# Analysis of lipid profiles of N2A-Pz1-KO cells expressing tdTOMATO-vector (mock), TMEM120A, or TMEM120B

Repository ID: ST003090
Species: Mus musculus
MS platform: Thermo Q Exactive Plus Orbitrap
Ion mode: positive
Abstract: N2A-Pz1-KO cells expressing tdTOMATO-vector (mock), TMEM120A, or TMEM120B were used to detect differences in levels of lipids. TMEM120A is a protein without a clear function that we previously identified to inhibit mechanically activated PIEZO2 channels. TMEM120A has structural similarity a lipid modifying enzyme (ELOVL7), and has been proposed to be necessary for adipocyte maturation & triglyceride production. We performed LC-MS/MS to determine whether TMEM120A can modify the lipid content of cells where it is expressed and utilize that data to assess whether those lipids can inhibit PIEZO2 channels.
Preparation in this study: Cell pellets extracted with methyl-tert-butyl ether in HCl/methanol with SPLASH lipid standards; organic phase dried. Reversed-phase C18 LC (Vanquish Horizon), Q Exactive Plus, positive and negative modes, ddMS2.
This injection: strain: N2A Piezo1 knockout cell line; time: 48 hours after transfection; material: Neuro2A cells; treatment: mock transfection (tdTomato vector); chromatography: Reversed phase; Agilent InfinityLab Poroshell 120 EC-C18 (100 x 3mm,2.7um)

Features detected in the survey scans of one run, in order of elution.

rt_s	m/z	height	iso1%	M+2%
773	911.602	2.5e5	-	-
773	566.912	1.2e5	-	-
773	324.216	9.3e4	-	-
773	415.377	8.4e4	-	-
773	548.503	7.4e4	-	-
773	797.551	7.2e4	-	-
773	734.568	2.4e5	-	-
773	662.474	2.0e5	40	-
773	698.555	1.1e5	-	-
773	330.336	8.5e4	-	-
773	925.518	7.2e4	-	-
774	367.376	1.4e5	-	-
774	875.563	1.2e5	-	-
774	721.264	1.1e5	-	-
774	385.346	8.6e4	-	-
775	820.568	1.6e5	-	-
775	615.534	1.5e5	-	-
775	765.535	1.2e5	-	-
775	776.518	7.9e4	-	-
775	658.560	7.6e4	-	-
775	639.610	2.7e5	-	-
775	839.550	2.5e5	-	-
775	588.482	2.2e5	44	-
775	669.621	2.1e5	-	-
775	918.686	1.8e5	-	-
775	772.546	1.0e5	-	-
775	752.579	9.7e4	-	-
775	416.242	8.7e4	-	-
775	341.324	8.4e4	-	-
776	462.146	3.6e5	33	21
776	622.480	1.4e5	-	-
776	652.537	1.3e5	-	-
776	735.571	1.2e5	-	-
776	625.967	7.9e4	-	-
776	819.338	7.5e4	-	-
776	427.377	5.5e5	-	-
776	892.589	3.1e5	-	-
776	736.584	2.8e5	43	-
776	851.562	2.3e5	-	-
776	432.404	1.6e5	-	-
